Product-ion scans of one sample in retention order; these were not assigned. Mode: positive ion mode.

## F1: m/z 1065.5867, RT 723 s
* 146.1146 (58)
* 158.9642 (45)
* 161.1396 (72)
* 185.0799 (51)
* 205.1061 (42)
* 226.9559 (84)
* 311.9214 (55)
* 377.1162 (41)
* 398.8270 (42)
* 403.2540 (46)
* 404.9140 (41)
* 405.3065 (41)
* 449.2944 (55)
* 466.5298 (41)
* 523.5870 (41)
* 543.2276 (48)
* 554.2604 (43)
* 637.3104 (42)
* 639.8295 (41)
* 660.5347 (43)
* 663.4068 (49)
* 734.4422 (51)
* 763.5258 (45)
* 811.1741 (42)
* 837.4675 (45)
* 864.4981 (63)
* 865.4980 (100)
* 898.8025 (47)
* 905.4782 (45)
* 934.5073 (48)
* 999.5242 (54)
* 1008.7426 (41)
* 1032.9261 (46)
* 1062.6566 (49)
* 1062.8512 (76)
* 1063.6622 (55)

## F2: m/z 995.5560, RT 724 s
* 226.9543 (100)
* 252.0991 (38)
* 284.2726 (27)
* 296.1975 (27)
* 297.1160 (30)
* 317.0903 (27)
* 336.9250 (33)
* 347.1699 (30)
* 350.2650 (28)
* 430.9234 (27)
* 446.8757 (36)
* 464.3309 (33)
* 466.5374 (31)
* 505.3128 (27)
* 572.3937 (28)
* 588.5056 (32)
* 612.5142 (39)
* 627.5513 (28)
* 663.3438 (29)
* 677.4860 (27)
* 710.3007 (33)
* 711.4592 (29)
* 756.6449 (28)
* 771.5118 (29)
* 811.5463 (28)
* 840.4880 (28)
* 859.5215 (32)
* 863.4906 (29)
* 894.6771 (28)
* 958.6619 (29)
* 968.6746 (29)
* 991.7598 (28)
* 991.9398 (45)
* 992.9474 (45)
* 993.6568 (50)
* 993.8605 (43)

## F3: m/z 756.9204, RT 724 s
* 94.0693 (54)
* 115.0804 (44)
* 164.1080 (53)
* 240.0978 (37)
* 254.0743 (42)
* 277.1882 (46)
* 305.1612 (37)
* 318.2390 (45)
* 341.0224 (45)
* 362.9310 (51)
* 364.3122 (40)
* 432.3783 (66)
* 496.2869 (38)
* 498.9235 (43)
* 503.4002 (40)
* 522.5971 (60)
* 531.3959 (44)
* 537.3663 (55)
* 588.0954 (39)
* 588.4767 (41)
* 619.4230 (54)
* 621.4223 (43)
* 647.4536 (50)
* 648.4626 (41)
* 685.4370 (79)
* 686.4404 (53)
* 690.9089 (39)
* 712.3889 (51)
* 712.4872 (37)
* 719.2966 (47)
* 727.5062 (38)
* 746.5313 (38)
* 752.5333 (41)
* 753.5734 (100)
* 754.0454 (42)
* 754.5562 (38)

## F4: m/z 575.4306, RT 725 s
* 106.9676 (34)
* 135.0512 (32)
* 153.0491 (33)
* 197.1059 (32)
* 235.9988 (37)
* 282.3127 (29)
* 335.2388 (28)
* 339.3536 (41)
* 371.1557 (22)
* 371.1987 (34)
* 374.3913 (29)
* 401.1371 (29)
* 437.1401 (32)
* 441.2810 (33)
* 473.4034 (39)
* 492.5538 (26)
* 507.1396 (19)
* 507.3129 (47)
* 507.8015 (39)
* 536.5305 (31)
* 542.5018 (31)
* 544.3618 (27)
* 559.1356 (29)
* 572.3959 (27)
* 572.5374 (43)
* 572.5773 (64)
* 573.3923 (100)
* 573.4877 (23)
* 573.5639 (60)
* 573.8579 (33)

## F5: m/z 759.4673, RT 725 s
* 173.1504 (6)
* 187.2264 (6)
* 226.9552 (15)
* 280.1904 (6)
* 334.1286 (7)
* 348.2970 (7)
* 362.9243 (6)
* 403.2921 (6)
* 480.5215 (8)
* 517.3066 (7)
* 522.5917 (16)
* 523.6019 (14)
* 535.3218 (20)
* 536.3067 (6)
* 537.3511 (6)
* 552.3154 (7)
* 556.8654 (8)
* 557.8895 (7)
* 586.5797 (7)
* 622.4131 (7)
* 638.5990 (8)
* 647.4498 (14)
* 665.5014 (8)
* 671.4228 (7)
* 675.5435 (8)
* 727.5311 (7)
* 744.8450 (10)
* 749.5988 (7)
* 755.5433 (7)
* 755.5815 (9)
* 755.9988 (11)
* 756.5270 (69)
* 756.7196 (8)
* 757.0331 (100)
* 757.4259 (6)
* 757.5320 (32)

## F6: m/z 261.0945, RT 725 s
* 101.0208 (54)
* 133.9596 (62)
* 160.1326 (50)
* 259.0245 (100)
* 259.1221 (50)
* 259.2025 (60)

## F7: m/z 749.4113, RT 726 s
* 112.0480 (16)
* 121.1039 (18)
* 123.1144 (16)
* 127.0389 (23)
* 173.1557 (13)
* 229.1142 (13)
* 237.2233 (14)
* 245.9444 (13)
* 246.8377 (13)
* 311.2591 (41)
* 318.2211 (19)
* 321.1348 (13)
* 449.3559 (13)
* 474.3307 (13)
* 490.3992 (13)
* 491.3118 (16)
* 495.2903 (100)
* 496.2915 (45)
* 497.3075 (15)
* 508.5940 (13)
* 520.5842 (14)
* 529.3879 (13)
* 534.5969 (13)
* 587.4631 (14)
* 685.4260 (38)
* 709.3797 (52)
* 710.3837 (34)
* 711.3771 (40)
* 712.0240 (17)
* 712.3723 (30)
* 718.8792 (13)
* 745.8412 (15)
* 746.8451 (90)
* 747.4902 (21)
* 747.5754 (27)
* 747.8517 (42)

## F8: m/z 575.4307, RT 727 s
* 217.1196 (56)
* 254.2864 (69)
* 262.2547 (55)
* 265.1988 (47)
* 284.3090 (49)
* 303.1896 (48)
* 310.3373 (61)
* 315.2217 (45)
* 325.1588 (60)
* 326.3778 (60)
* 339.1743 (71)
* 380.3636 (49)
* 408.8216 (47)
* 436.3754 (57)
* 441.1393 (55)
* 448.3442 (51)
* 492.5558 (42)
* 513.4358 (47)
* 538.3992 (55)
* 541.3535 (64)
* 559.5079 (45)
* 572.5150 (48)
* 572.5899 (49)
* 573.2499 (60)
* 573.3469 (49)
* 573.4000 (100)
* 573.5157 (38)
* 573.6036 (45)

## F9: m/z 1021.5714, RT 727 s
* 146.1164 (65)
* 199.1338 (60)
* 215.2647 (62)
* 226.9551 (62)
* 277.2222 (90)
* 291.2591 (68)
* 310.2794 (71)
* 362.2534 (100)
* 362.9191 (75)
* 363.2151 (62)
* 366.1444 (89)
* 366.2511 (63)
* 400.3170 (60)
* 413.2713 (70)
* 467.5256 (59)
* 479.0052 (63)
* 518.3802 (65)
* 535.2885 (76)
* 566.8980 (60)
* 592.1014 (60)
* 608.8694 (71)
* 631.4543 (60)
* 729.4760 (62)
* 749.4633 (65)
* 749.5132 (97)
* 750.5135 (87)
* 751.5238 (75)
* 768.6778 (59)
* 787.8171 (70)
* 812.4068 (68)
* 868.7677 (78)
* 922.6618 (59)
* 956.9852 (75)
* 999.6077 (65)
* 1019.1931 (71)
* 1019.7114 (92)

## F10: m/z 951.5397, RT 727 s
* 147.0415 (29)
* 226.1212 (29)
* 226.9477 (30)
* 228.8869 (27)
* 242.9206 (25)
* 269.0818 (26)
* 277.1447 (24)
* 293.1400 (32)
* 297.1395 (24)
* 311.2599 (30)
* 328.0247 (27)
* 362.9188 (27)
* 391.2796 (28)
* 427.2047 (28)
* 517.2689 (27)
* 533.4152 (29)
* 535.2913 (27)
* 545.6955 (32)
* 622.4564 (29)
* 635.3303 (24)
* 674.5049 (24)
* 703.8550 (24)
* 719.5163 (27)
* 742.4798 (24)
* 749.5139 (100)
* 750.5149 (62)
* 765.6191 (24)
* 838.4765 (24)
* 851.7498 (26)
* 887.4056 (25)
* 915.1083 (24)
* 946.2312 (26)
* 947.7305 (54)
* 948.6582 (30)
* 949.5726 (24)
* 949.6537 (58)

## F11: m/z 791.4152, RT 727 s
* 115.0460 (19)
* 130.1595 (17)
* 145.0514 (19)
* 187.0632 (33)
* 208.1055 (16)
* 227.0527 (17)
* 237.2202 (37)
* 237.2417 (16)
* 243.0447 (23)
* 297.2870 (20)
* 311.2914 (17)
* 332.8389 (17)
* 379.1964 (18)
* 498.9004 (19)
* 521.8835 (18)
* 522.5953 (30)
* 537.3016 (100)
* 538.3065 (51)
* 539.2903 (23)
* 553.3545 (20)
* 615.5553 (17)
* 622.4365 (18)
* 625.4236 (17)
* 651.4201 (18)
* 666.4520 (17)
* 672.7646 (20)
* 741.4880 (17)
* 755.7627 (17)
* 756.5449 (37)
* 757.0366 (35)
* 757.5170 (18)
* 788.6642 (22)
* 788.9568 (22)
* 789.4702 (32)
* 789.6277 (48)
* 789.8401 (18)

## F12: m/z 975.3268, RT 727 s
* 173.1374 (10)
* 226.9503 (33)
* 232.9454 (22)
* 294.9416 (12)
* 313.2112 (17)
* 316.2293 (9)
* 327.0200 (10)
* 339.1377 (10)
* 345.0194 (10)
* 362.9214 (53)
* 383.2719 (11)
* 393.1277 (10)
* 466.5378 (10)
* 531.3308 (13)
* 535.2826 (10)
* 579.2540 (11)
* 581.2336 (11)
* 584.2609 (14)
* 686.4379 (10)
* 702.8621 (13)
* 770.8506 (16)
* 837.4771 (61)
* 838.4795 (33)
* 838.8262 (15)
* 839.4885 (100)
* 840.4932 (49)
* 841.4947 (11)
* 905.4642 (16)
* 907.4742 (17)
* 913.6736 (10)
* 927.4697 (10)
* 929.4524 (13)
* 937.5962 (10)
* 970.7680 (13)
* 973.4473 (42)
* 973.6986 (91)

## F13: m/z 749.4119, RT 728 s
* 141.1278 (15)
* 147.1161 (13)
* 149.1285 (13)
* 149.1503 (13)
* 152.1567 (13)
* 203.0499 (12)
* 212.0911 (12)
* 214.1506 (12)
* 215.1855 (16)
* 225.1136 (14)
* 244.0939 (14)
* 294.9411 (11)
* 295.1974 (15)
* 343.1467 (14)
* 437.3104 (12)
* 447.9012 (18)
* 467.5292 (13)
* 474.3170 (16)
* 495.2925 (100)
* 495.5630 (22)
* 496.2988 (19)
* 502.1270 (17)
* 519.0728 (14)
* 522.6148 (16)
* 563.8833 (12)
* 576.6747 (15)
* 685.4225 (13)
* 709.3747 (81)
* 710.3736 (17)
* 711.3784 (48)
* 745.9528 (14)
* 746.6868 (12)
* 746.8402 (63)
* 747.4643 (16)
* 747.5728 (12)
* 747.8453 (73)

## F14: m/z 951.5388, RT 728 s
* 132.0480 (71)
* 133.0698 (61)
* 142.9395 (59)
* 158.9607 (88)
* 164.9191 (61)
* 200.9035 (57)
* 227.1393 (62)
* 232.9123 (59)
* 243.9447 (57)
* 271.1515 (59)
* 283.2594 (58)
* 284.2616 (58)
* 342.8814 (57)
* 362.9253 (62)
* 366.8981 (58)
* 430.9107 (57)
* 503.2390 (100)
* 504.2487 (91)
* 583.2348 (55)
* 585.4618 (57)
* 598.3191 (64)
* 601.3064 (61)
* 607.3964 (70)
* 637.2416 (62)
* 655.2947 (61)
* 675.2431 (72)
* 749.4404 (63)
* 749.5060 (70)
* 750.5001 (87)
* 843.1525 (67)
* 889.4860 (57)
* 907.4768 (82)
* 948.6850 (83)
* 949.6103 (71)
* 949.6624 (74)
* 949.8138 (64)

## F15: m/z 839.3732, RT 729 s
* 160.0972 (3)
* 173.0848 (3)
* 206.8871 (3)
* 218.0762 (3)
* 226.9523 (12)
* 228.9543 (4)
* 270.9869 (7)
* 286.9741 (3)
* 294.9476 (3)
* 329.0281 (7)
* 331.0259 (3)
* 362.9280 (6)
* 430.9116 (4)
* 431.9179 (4)
* 566.8817 (4)
* 581.2339 (18)
* 582.2321 (5)
* 583.2505 (61)
* 583.4159 (3)
* 584.2559 (14)
* 585.2554 (8)
* 587.2605 (3)
* 617.4999 (4)
* 634.8782 (3)
* 698.4904 (3)
* 702.8651 (9)
* 734.8160 (3)
* 770.8530 (4)
* 775.5251 (3)
* 821.9105 (3)
* 835.6730 (3)
* 835.9835 (3)
* 836.4451 (3)
* 837.2697 (3)
* 837.4752 (100)
* 837.7739 (3)

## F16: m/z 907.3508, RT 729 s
* 122.0669 (5)
* 148.9240 (5)
* 209.0881 (6)
* 226.9530 (19)
* 227.9549 (10)
* 241.1713 (5)
* 315.6878 (5)
* 337.1651 (6)
* 350.2417 (7)
* 362.9287 (10)
* 477.3468 (5)
* 479.3966 (6)
* 498.9015 (5)
* 505.3374 (6)
* 522.5919 (5)
* 561.2642 (5)
* 581.2319 (8)
* 583.2524 (26)
* 584.2563 (16)
* 589.4794 (5)
* 624.3788 (6)
* 633.4651 (5)
* 634.8690 (17)
* 770.8589 (11)
* 782.5249 (5)
* 837.4744 (73)
* 838.4814 (32)
* 839.4872 (100)
* 840.4946 (44)
* 841.4974 (25)
* 842.5016 (7)
* 903.6885 (7)
* 905.4585 (15)
* 905.5715 (6)
* 905.6266 (7)
* 905.6979 (7)

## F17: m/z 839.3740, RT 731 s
* 158.9636 (4)
* 173.0802 (2)
* 226.9509 (14)
* 227.9526 (2)
* 228.9845 (2)
* 239.2344 (2)
* 270.9856 (6)
* 294.9333 (4)
* 301.2142 (7)
* 301.2449 (2)
* 302.2126 (2)
* 313.2740 (3)
* 329.0254 (7)
* 362.9272 (3)
* 430.9154 (6)
* 461.8370 (2)
* 479.3657 (2)
* 481.3194 (3)
* 482.3109 (3)
* 498.9127 (3)
* 518.0801 (2)
* 566.8882 (6)
* 581.2382 (13)
* 582.2343 (6)
* 583.2510 (53)
* 584.2546 (15)
* 585.2493 (6)
* 617.5086 (3)
* 620.0794 (3)
* 634.8777 (2)
* 702.4131 (3)
* 770.8549 (3)
* 835.5828 (2)
* 837.2276 (4)
* 837.4756 (100)
* 837.6646 (5)

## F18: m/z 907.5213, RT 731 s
* 226.9525 (16)
* 270.9777 (7)
* 291.1872 (9)
* 301.2039 (11)
* 345.0276 (12)
* 350.2786 (8)
* 362.9334 (13)
* 414.2823 (7)
* 430.9133 (9)
* 461.9867 (8)
* 579.4012 (7)
* 581.2434 (11)
* 583.2523 (33)
* 584.2469 (8)
* 584.2825 (11)
* 585.2545 (13)
* 609.4477 (7)
* 634.8771 (13)
* 702.8752 (11)
* 703.8588 (12)
* 748.5280 (8)
* 763.3837 (8)
* 770.8539 (12)
* 837.4762 (65)
* 838.4742 (41)
* 839.4908 (100)
* 839.6287 (8)
* 840.4990 (60)
* 841.4941 (35)
* 842.4838 (10)
* 845.0540 (7)
* 845.5515 (9)
* 903.7042 (7)
* 904.5721 (8)
* 904.7046 (8)
* 905.4599 (38)

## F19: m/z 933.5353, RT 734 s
* 85.0850 (22)
* 146.1163 (25)
* 173.1085 (22)
* 216.9200 (26)
* 226.9540 (31)
* 240.0602 (23)
* 274.1712 (25)
* 277.1725 (25)
* 294.9379 (24)
* 305.0944 (27)
* 309.2774 (26)
* 311.2877 (23)
* 354.2302 (26)
* 362.9244 (21)
* 388.8506 (22)
* 413.2183 (23)
* 435.3696 (23)
* 467.3660 (24)
* 489.3110 (26)
* 522.6046 (45)
* 631.4437 (28)
* 675.4555 (21)
* 693.2941 (21)
* 740.5773 (25)
* 745.1654 (23)
* 774.4141 (21)
* 796.4597 (27)
* 799.4872 (25)
* 864.5174 (31)
* 865.5074 (100)
* 866.5118 (54)
* 867.5191 (70)
* 871.1438 (23)
* 931.4764 (59)
* 931.6004 (32)

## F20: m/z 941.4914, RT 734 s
* 158.9652 (63)
* 163.1251 (39)
* 226.9531 (100)
* 303.1927 (37)
* 314.2471 (38)
* 320.9455 (38)
* 362.9261 (65)
* 367.1042 (37)
* 375.0962 (38)
* 467.5364 (45)
* 491.2496 (41)
* 494.5641 (82)
* 498.9018 (88)
* 519.4948 (41)
* 522.5884 (65)
* 554.4779 (38)
* 624.2592 (44)
* 634.8747 (44)
* 638.5537 (38)
* 643.5223 (45)
* 651.8563 (39)
* 660.3641 (46)
* 661.5555 (44)
* 685.3862 (70)
* 702.8758 (80)
* 813.5148 (38)
* 831.5916 (57)
* 839.4993 (85)
* 858.5250 (43)
* 868.2157 (41)
* 879.4974 (41)
* 908.5120 (38)
* 929.1637 (40)
* 937.6713 (54)
* 938.6530 (58)
* 939.6812 (46)

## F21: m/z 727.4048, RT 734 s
* 174.1152 (3)
* 217.1164 (2)
* 225.2272 (2)
* 320.8635 (2)
* 346.3094 (2)
* 387.2161 (2)
* 467.5424 (2)
* 470.2827 (2)
* 481.5470 (3)
* 522.5833 (2)
* 566.5565 (2)
* 592.8048 (3)
* 612.8228 (2)
* 639.5446 (2)
* 669.5782 (2)
* 682.5017 (2)
* 684.4629 (2)
* 685.3504 (2)
* 685.4363 (100)
* 685.8118 (3)
* 686.3226 (2)
* 686.4420 (46)
* 686.5453 (3)
* 686.8492 (2)
* 687.4370 (11)
* 687.8038 (2)
* 688.4363 (3)
* 698.0069 (3)
* 723.6711 (2)
* 725.3912 (2)
* 725.5325 (6)

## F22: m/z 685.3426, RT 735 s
* 158.9671 (33)
* 165.0926 (35)
* 173.1579 (36)
* 175.9603 (41)
* 251.1636 (32)
* 277.1405 (36)
* 318.2416 (30)
* 342.1996 (29)
* 355.2225 (35)
* 362.9294 (35)
* 390.2478 (28)
* 413.4238 (33)
* 427.2651 (36)
* 430.9129 (52)
* 480.9044 (29)
* 522.5947 (46)
* 550.4873 (31)
* 557.4137 (35)
* 567.4176 (30)
* 595.4453 (28)
* 619.4038 (49)
* 620.5203 (37)
* 621.4107 (43)
* 627.3590 (34)
* 642.4753 (31)
* 643.5046 (28)
* 645.4613 (33)
* 651.0526 (33)
* 664.5353 (36)
* 681.4559 (37)
* 681.5130 (33)
* 681.9650 (57)
* 682.5904 (33)
* 683.3069 (28)
* 683.4357 (100)
* 683.5062 (50)

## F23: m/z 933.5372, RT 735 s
* 109.0996 (16)
* 158.9641 (25)
* 221.1986 (16)
* 226.9533 (14)
* 246.1278 (18)
* 249.1494 (12)
* 267.1620 (13)
* 307.2071 (16)
* 349.2401 (12)
* 362.9425 (14)
* 430.9029 (20)
* 518.3581 (12)
* 533.3262 (13)
* 541.3564 (15)
* 561.3934 (12)
* 562.3998 (12)
* 566.9011 (13)
* 582.3260 (18)
* 695.5789 (15)
* 718.4556 (15)
* 801.5854 (14)
* 820.3182 (12)
* 863.4849 (24)
* 864.4962 (20)
* 865.5074 (100)
* 865.6771 (12)
* 866.1338 (13)
* 866.5190 (30)
* 867.5188 (20)
* 868.9821 (13)
* 918.2582 (15)
* 930.0293 (13)
* 931.4802 (13)
* 931.6366 (33)
* 931.6876 (16)
* 931.8171 (13)

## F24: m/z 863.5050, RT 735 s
* 90.9798 (30)
* 195.0937 (24)
* 226.9519 (22)
* 228.9509 (27)
* 253.1004 (25)
* 256.9580 (27)
* 288.2134 (32)
* 289.9083 (23)
* 319.2296 (26)
* 377.2836 (26)
* 379.1837 (25)
* 379.9823 (24)
* 393.2528 (22)
* 395.2401 (22)
* 425.1947 (26)
* 466.5367 (27)
* 523.6001 (27)
* 580.3542 (23)
* 583.2482 (100)
* 604.4617 (24)
* 609.2745 (57)
* 629.4090 (26)
* 662.8386 (24)
* 725.5307 (27)
* 726.5234 (51)
* 796.6019 (31)
* 809.2314 (24)
* 811.4632 (27)
* 839.5152 (25)
* 858.7068 (23)
* 859.5991 (24)
* 859.6967 (67)
* 860.5479 (23)
* 860.6956 (32)
* 861.5348 (26)
* 861.6649 (25)

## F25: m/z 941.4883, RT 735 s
* 158.9710 (41)
* 175.8151 (46)
* 226.9231 (46)
* 226.9528 (72)
* 227.9596 (49)
* 228.9539 (44)
* 244.9648 (45)
* 273.2587 (46)
* 298.0208 (42)
* 300.9063 (47)
* 314.1830 (46)
* 316.2850 (40)
* 362.9365 (42)
* 364.2991 (40)
* 386.2370 (41)
* 405.1474 (42)
* 420.3262 (45)
* 466.5338 (100)
* 522.5941 (67)
* 566.8851 (54)
* 659.3564 (63)
* 659.3954 (85)
* 659.4976 (41)
* 671.5348 (42)
* 685.3828 (79)
* 702.8619 (70)
* 837.4697 (56)
* 840.4877 (52)
* 936.6628 (43)
* 937.3984 (42)
* 937.6707 (46)
* 938.6653 (55)
* 938.8453 (63)
* 939.6465 (57)
* 939.7271 (50)
* 939.7807 (63)

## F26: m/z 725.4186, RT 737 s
* 125.0236 (3)
* 158.9684 (3)
* 185.0460 (3)
* 211.2020 (2)
* 239.2410 (3)
* 243.0873 (3)
* 244.0841 (3)
* 291.2003 (3)
* 293.1376 (3)
* 313.2368 (4)
* 320.8663 (4)
* 416.0210 (3)
* 425.1288 (2)
* 461.3319 (2)
* 462.3283 (3)
* 466.5502 (3)
* 470.2780 (2)
* 471.2893 (3)
* 497.3032 (13)
* 498.3130 (3)
* 557.8645 (2)
* 569.3148 (3)
* 592.8113 (2)
* 655.9404 (3)
* 682.0945 (3)
* 685.2161 (2)
* 685.4345 (100)
* 686.4402 (36)
* 687.4406 (17)
* 688.4523 (5)
* 689.4625 (2)
* 705.9075 (2)
* 721.4827 (3)
* 722.4636 (3)
* 722.5321 (3)
* 723.5523 (2)

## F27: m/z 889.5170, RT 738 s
* 207.1383 (31)
* 208.1045 (33)
* 226.9536 (61)
* 231.0839 (41)
* 233.1089 (32)
* 294.9503 (33)
* 309.2675 (30)
* 310.2971 (39)
* 349.2877 (30)
* 362.9248 (44)
* 363.1447 (36)
* 420.2681 (33)
* 424.1113 (36)
* 435.2682 (30)
* 469.2827 (37)
* 492.3374 (36)
* 493.3711 (32)
* 495.3000 (31)
* 523.6277 (37)
* 601.4368 (34)
* 652.4938 (30)
* 702.8685 (30)
* 719.8841 (29)
* 726.1172 (30)
* 751.5267 (100)
* 753.5577 (30)
* 777.1542 (31)
* 782.6777 (29)
* 798.6176 (36)
* 839.5018 (40)
* 863.0836 (30)
* 886.5654 (30)
* 886.6169 (41)
* 886.6678 (40)
* 887.6011 (56)
* 887.6865 (39)

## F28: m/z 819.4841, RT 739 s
* 195.1145 (9)
* 226.9507 (13)
* 232.0062 (8)
* 264.1278 (9)
* 284.2625 (12)
* 299.1636 (8)
* 301.2183 (9)
* 313.2759 (8)
* 335.2758 (9)
* 342.0566 (8)
* 343.4240 (8)
* 466.5361 (8)
* 469.2865 (13)
* 495.2956 (12)
* 496.2895 (8)
* 523.6069 (8)
* 535.3307 (11)
* 541.7786 (8)
* 567.2192 (10)
* 583.8643 (9)
* 591.4971 (27)
* 592.4906 (9)
* 633.5046 (10)
* 713.2704 (8)
* 749.5176 (15)
* 751.5328 (100)
* 752.5322 (55)
* 753.5311 (24)
* 763.5590 (9)
* 773.5123 (12)
* 804.6078 (9)
* 815.6231 (13)
* 816.5006 (15)
* 817.0956 (8)
* 817.5079 (60)
* 817.6089 (17)

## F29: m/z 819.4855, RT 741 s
* 181.0445 (4)
* 226.9476 (5)
* 284.2559 (4)
* 307.3166 (5)
* 353.2711 (9)
* 362.9310 (6)
* 374.2570 (5)
* 408.2827 (5)
* 495.2823 (15)
* 497.3078 (14)
* 509.3283 (4)
* 522.5876 (7)
* 533.3915 (5)
* 550.4882 (5)
* 562.4196 (5)
* 589.4770 (5)
* 591.4949 (19)
* 592.5021 (10)
* 749.5068 (12)
* 750.5145 (7)
* 751.5303 (100)
* 752.5305 (60)
* 753.5298 (21)
* 754.5439 (6)
* 773.5112 (5)
* 774.5092 (6)
* 786.0678 (5)
* 814.6860 (7)
* 815.6544 (4)
* 815.7382 (6)
* 816.0742 (5)
* 816.4975 (6)
* 816.6450 (6)
* 817.5085 (35)
* 817.6093 (6)
* 817.6500 (5)

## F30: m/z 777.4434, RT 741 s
* 123.1190 (47)
* 225.1084 (23)
* 242.9586 (25)
* 272.0609 (29)
* 302.1792 (27)
* 312.2651 (28)
* 333.2350 (25)
* 353.2577 (22)
* 362.9231 (30)
* 371.1570 (33)
* 430.9058 (24)
* 442.2682 (36)
* 457.2992 (22)
* 469.8170 (28)
* 480.5564 (30)
* 494.5701 (46)
* 495.2938 (100)
* 503.9303 (24)
* 522.5966 (40)
* 523.3186 (27)
* 523.5974 (36)
* 539.2529 (23)
* 544.4498 (22)
* 579.0472 (22)
* 607.3865 (24)
* 644.5808 (24)
* 686.5667 (22)
* 742.5864 (22)
* 744.3714 (25)
* 751.0364 (23)
* 773.8622 (33)
* 774.5963 (57)
* 774.8766 (72)
* 775.5996 (50)
* 775.7256 (22)
* 775.8795 (62)

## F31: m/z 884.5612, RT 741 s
* 103.0580 (9)
* 133.0916 (9)
* 192.0775 (10)
* 259.0721 (8)
* 271.1493 (9)
* 277.2115 (12)
* 279.1264 (10)
* 291.9392 (9)
* 309.2757 (35)
* 314.2867 (11)
* 324.2162 (9)
* 325.0695 (8)
* 430.3525 (9)
* 439.1479 (11)
* 447.9185 (9)
* 475.3277 (10)
* 497.3085 (9)
* 523.3203 (8)
* 524.3085 (9)
* 566.8735 (9)
* 607.3669 (9)
* 608.8782 (10)
* 613.4763 (10)
* 651.5203 (9)
* 697.4225 (9)
* 749.5406 (9)
* 751.5272 (100)
* 752.5360 (33)
* 753.5335 (12)
* 772.4869 (10)
* 881.4902 (16)
* 881.5794 (13)
* 881.6746 (15)
* 882.5698 (13)
* 882.6887 (8)
* 882.8280 (11)

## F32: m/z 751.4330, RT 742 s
* 95.0845 (6)
* 145.0487 (10)
* 219.2110 (6)
* 226.9544 (16)
* 243.0865 (8)
* 310.9073 (6)
* 311.2546 (13)
* 312.2631 (9)
* 313.2726 (14)
* 356.0623 (7)
* 362.9257 (11)
* 421.2640 (7)
* 469.2774 (13)
* 475.3232 (14)
* 476.3332 (6)
* 495.2907 (51)
* 496.2999 (17)
* 497.3072 (100)
* 498.3121 (27)
* 499.3080 (8)
* 583.3817 (7)
* 591.5514 (7)
* 634.8707 (7)
* 669.4775 (7)
* 688.4651 (18)
* 709.3788 (28)
* 710.3829 (13)
* 711.3738 (10)
* 746.8535 (9)
* 747.5342 (6)
* 747.5732 (8)
* 747.8562 (16)
* 748.5779 (11)
* 748.8078 (7)
* 749.5121 (21)
* 749.6080 (7)

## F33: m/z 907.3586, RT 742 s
* 121.0726 (5)
* 148.9239 (5)
* 158.9682 (5)
* 226.9522 (27)
* 234.1186 (5)
* 250.9487 (5)
* 275.1032 (5)
* 287.1429 (7)
* 294.9367 (9)
* 335.2082 (5)
* 345.0285 (6)
* 347.2342 (6)
* 362.9218 (6)
* 430.9113 (10)
* 450.3158 (5)
* 498.9038 (7)
* 548.9559 (5)
* 583.2570 (20)
* 633.4026 (5)
* 634.8727 (7)
* 675.4320 (5)
* 702.8685 (5)
* 703.8778 (5)
* 767.5984 (6)
* 770.8587 (8)
* 837.4715 (12)
* 838.4825 (8)
* 838.8342 (5)
* 839.4911 (100)
* 840.4954 (47)
* 841.4991 (10)
* 842.5005 (9)
* 874.1496 (7)
* 877.6005 (6)
* 903.6951 (5)
* 905.6183 (10)

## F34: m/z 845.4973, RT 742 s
* 116.9915 (27)
* 196.0561 (26)
* 201.0749 (21)
* 206.0857 (21)
* 253.1093 (22)
* 270.9802 (21)
* 299.1789 (21)
* 306.2585 (24)
* 325.1248 (22)
* 341.1947 (25)
* 371.1611 (22)
* 379.2779 (21)
* 430.9367 (30)
* 437.1632 (21)
* 494.5607 (24)
* 539.3248 (23)
* 559.3356 (27)
* 586.2587 (24)
* 586.4489 (29)
* 586.4993 (21)
* 589.4674 (22)
* 593.3521 (24)
* 597.4898 (22)
* 600.2458 (23)
* 617.5170 (28)
* 618.5115 (23)
* 619.5091 (23)
* 770.8821 (23)
* 777.5541 (61)
* 778.5415 (31)
* 841.2438 (26)
* 841.4882 (45)
* 842.4996 (100)
* 843.5303 (43)
* 843.6281 (38)
* 843.6976 (57)

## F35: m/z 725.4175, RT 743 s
* 100.1105 (4)
* 158.9641 (4)
* 185.0457 (4)
* 226.9556 (4)
* 227.0875 (4)
* 257.1424 (4)
* 280.2558 (4)
* 294.9306 (3)
* 296.2571 (3)
* 302.2117 (4)
* 313.2730 (4)
* 314.2599 (3)
* 362.9286 (6)
* 386.1897 (3)
* 408.3489 (5)
* 461.3867 (4)
* 497.3080 (6)
* 497.3657 (3)
* 549.4850 (3)
* 565.8817 (4)
* 607.7081 (4)
* 622.6270 (4)
* 633.3775 (4)
* 660.4445 (4)
* 664.4672 (3)
* 673.6490 (3)
* 682.5352 (4)
* 685.3348 (5)
* 685.4363 (100)
* 686.0799 (4)
* 686.4398 (35)
* 686.5543 (4)
* 686.5908 (3)
* 687.4397 (19)
* 722.4626 (6)
* 722.7057 (3)

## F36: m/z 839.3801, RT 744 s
* 95.0863 (8)
* 111.0427 (6)
* 158.9650 (12)
* 173.0829 (7)
* 198.9611 (7)
* 202.9013 (7)
* 226.9519 (18)
* 227.9544 (7)
* 270.9821 (18)
* 301.2076 (7)
* 309.2800 (46)
* 310.2825 (7)
* 328.1161 (8)
* 329.1982 (8)
* 362.9261 (8)
* 385.2272 (7)
* 430.9055 (11)
* 438.8072 (7)
* 473.9764 (8)
* 497.3077 (7)
* 498.9077 (10)
* 566.8853 (19)
* 581.2331 (19)
* 582.2493 (7)
* 583.2522 (100)
* 584.2593 (26)
* 585.2504 (7)
* 591.3083 (8)
* 605.3254 (7)
* 617.5150 (12)
* 702.8748 (13)
* 706.3280 (7)
* 751.5296 (10)
* 757.1473 (6)
* 837.4746 (28)
* 837.6196 (10)

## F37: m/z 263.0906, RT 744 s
* 47.9823 (7)
* 62.9285 (9)
* 156.2028 (6)
* 197.0432 (7)
* 205.0811 (7)
* 239.8488 (6)
* 240.8331 (5)
* 248.1318 (5)
* 252.8739 (5)
* 261.1313 (100)
* 261.1958 (7)

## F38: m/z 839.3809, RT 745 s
* 138.1101 (9)
* 155.1338 (9)
* 158.9918 (14)
* 177.1654 (10)
* 211.0049 (11)
* 217.2362 (11)
* 226.9900 (34)
* 259.2375 (8)
* 265.2214 (10)
* 271.0279 (13)
* 275.2440 (9)
* 289.0540 (13)
* 309.3333 (37)
* 329.0855 (12)
* 343.0691 (9)
* 362.9882 (15)
* 389.3288 (9)
* 430.9883 (11)
* 495.7267 (9)
* 507.4432 (10)
* 566.9777 (12)
* 568.6287 (9)
* 583.3492 (100)
* 584.2755 (9)
* 584.3497 (29)
* 585.3524 (16)
* 586.6204 (11)
* 588.5715 (8)
* 634.9927 (12)
* 655.6698 (9)
* 702.9753 (24)
* 751.6606 (10)
* 753.6582 (11)
* 836.7805 (11)
* 837.6149 (55)
* 837.7686 (10)

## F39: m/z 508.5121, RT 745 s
* 171.0920 (31)
* 178.7875 (29)
* 190.9065 (31)
* 226.9868 (33)
* 256.3091 (100)
* 262.8319 (29)
* 284.3446 (39)
* 285.3416 (40)
* 305.8527 (31)
* 311.3444 (36)
* 312.3811 (33)
* 323.2218 (30)
* 371.2281 (37)
* 375.4337 (31)
* 394.8333 (29)
* 418.3322 (29)
* 439.2261 (37)
* 440.0439 (30)
* 442.3847 (28)
* 487.2433 (34)
* 505.1462 (33)
* 505.5896 (24)
* 506.6022 (36)

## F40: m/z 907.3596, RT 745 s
* 118.1435 (9)
* 158.9867 (8)
* 226.9901 (36)
* 228.0013 (12)
* 228.9909 (9)
* 243.2415 (8)
* 251.1632 (8)
* 259.9236 (10)
* 299.2486 (8)
* 416.8150 (8)
* 497.3896 (9)
* 498.4064 (9)
* 498.9866 (13)
* 499.3932 (8)
* 546.5216 (8)
* 583.3475 (39)
* 584.4680 (9)
* 587.8742 (8)
* 634.9875 (24)
* 671.6383 (9)
* 691.3837 (9)
* 701.5086 (9)
* 702.9674 (16)
* 751.6513 (9)
* 773.6409 (13)
* 780.6918 (9)
* 837.6231 (19)
* 837.6946 (9)
* 838.9708 (8)
* 839.6304 (100)
* 840.6356 (33)
* 841.6407 (21)
* 889.7236 (11)
* 903.8043 (9)
* 904.8110 (10)
* 905.6136 (20)

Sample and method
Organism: Cyanobacteria
Instrument: maXis
Preparation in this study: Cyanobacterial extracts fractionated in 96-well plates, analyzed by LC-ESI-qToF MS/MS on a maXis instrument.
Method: LC-ESI-qToF MS/MS, maXis
Project: Cyanobacteria
